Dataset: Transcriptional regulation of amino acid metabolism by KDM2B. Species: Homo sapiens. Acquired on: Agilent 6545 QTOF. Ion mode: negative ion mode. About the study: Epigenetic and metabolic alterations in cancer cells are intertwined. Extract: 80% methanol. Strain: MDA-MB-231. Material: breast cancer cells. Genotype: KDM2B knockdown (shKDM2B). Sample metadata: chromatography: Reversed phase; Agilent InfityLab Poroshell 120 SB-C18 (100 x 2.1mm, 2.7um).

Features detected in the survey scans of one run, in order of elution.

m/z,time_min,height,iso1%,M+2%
395.0133,13.43,9.9e4,-,-
625.0542,13.43,4.2e4,-,-
497.0246,13.44,1.6e5,-,-
477.0181,13.44,1.0e5,-,-
573.0195,13.44,4.9e4,-,-
559.0405,13.45,8.1e4,-,-
615.0105,13.45,4.0e4,-,-
322.9934,13.46,1.5e5,-,-
325.1484,13.46,1.4e5,20,-
452.9987,13.46,1.1e5,-,-
495.0284,13.46,9.0e4,-,-
244.9850,13.46,6.4e4,-,-
575.0155,13.46,6.2e4,-,-
413.0049,13.47,9.9e4,-,-
525.0186,13.47,8.0e4,-,-
506.0149,13.47,4.4e4,-,-
474.0086,13.47,3.4e4,-,-
146.0110,13.47,3.4e4,-,-
161.0445,13.49,6.0e4,-,-
310.9944,13.49,4.6e4,-,-
213.1494,13.51,6.1e4,-,-
195.1381,13.52,5.8e4,-,-
299.0132,13.52,3.6e4,-,-
429.0174,13.53,1.0e5,-,-
289.0732,13.53,7.1e4,-,-
160.9755,13.53,5.1e4,-,-
509.0243,13.54,9.0e4,20,-
581.0050,13.54,5.8e4,-,-
605.0247,13.54,4.7e4,-,-
603.0485,13.54,3.9e4,-,-
635.0155,13.54,3.3e4,-,-
334.9939,13.55,1.0e5,-,-
394.9947,13.55,8.6e4,-,-
380.9982,13.55,8.6e4,-,-
206.0499,13.55,8.0e4,-,-
273.1711,13.55,5.6e4,-,-
399.0073,13.57,1.0e5,-,-
303.0565,13.57,8.0e4,-,-
338.9887,13.58,1.1e5,-,-
463.0023,13.58,9.8e4,-,-
495.0284,13.58,8.8e4,-,-
313.1487,13.58,7.8e4,28,-
349.0564,13.58,7.4e4,-,-
575.0553,13.58,6.7e4,-,-
324.9903,13.58,6.5e4,-,-
317.1975,13.58,4.8e4,-,-
201.0220,13.58,4.4e4,-,-
603.0084,13.58,4.0e4,-,-
501.0373,13.59,1.9e5,-,-
173.0270,13.59,1.6e5,-,-
485.1928,13.59,1.5e5,28,-
243.1603,13.59,1.0e5,19,-
259.1917,13.59,4.8e4,-,-
267.0103,13.60,3.6e4,-,-
505.0114,13.62,2.4e5,-,-
467.0147,13.62,1.6e5,-,-
565.0125,13.62,1.1e5,-,-
350.0523,13.62,9.0e4,-,-
308.0502,13.62,3.5e4,-,-
415.0022,13.62,1.1e5,-,-
493.0114,13.62,1.0e5,-,-
458.9900,13.62,9.7e4,-,-
337.0296,13.62,8.8e4,-,-
299.1868,13.62,5.9e4,-,-
631.0434,13.62,3.8e4,-,-
277.1810,13.64,5.4e4,-,-
311.0131,13.64,4.2e4,-,-
215.1649,13.65,1.4e5,14,-
355.1763,13.66,1.1e5,17,-
543.0468,13.66,1.0e5,-,-
427.0017,13.66,9.2e4,-,-
507.0286,13.66,8.3e4,-,-
635.0561,13.66,3.4e4,-,-
270.1716,13.67,7.7e4,-,-
562.0403,13.67,3.5e4,-,-
360.9911,13.68,7.4e4,-,-
559.0407,13.68,6.4e4,-,-
323.0139,13.69,1.3e5,-,-
499.0213,13.69,1.3e5,-,-
641.0457,13.69,5.4e4,-,-
383.0147,13.71,8.3e4,-,-
244.1377,13.71,6.8e4,-,-
293.0457,13.71,4.0e4,-,-
669.0408,13.71,3.8e4,-,-
278.0573,13.71,3.5e4,-,-
237.1494,13.72,8.4e4,-,-
575.0543,13.73,5.9e4,-,-
393.0165,13.74,7.1e4,-,-
243.1604,13.74,3.9e4,-,-
471.0081,13.75,1.3e5,-,-
653.0468,13.75,4.1e4,-,-
537.0180,13.76,2.1e5,-,-
397.0110,13.76,8.3e4,-,-
382.9953,13.76,8.2e4,-,-
365.0235,13.77,1.4e5,12,-
490.9949,13.77,1.2e5,-,-
377.0039,13.77,8.3e4,-,-
400.0525,13.77,5.0e4,-,-
547.0208,13.78,1.4e5,-,-
565.0506,13.78,1.1e5,-,-
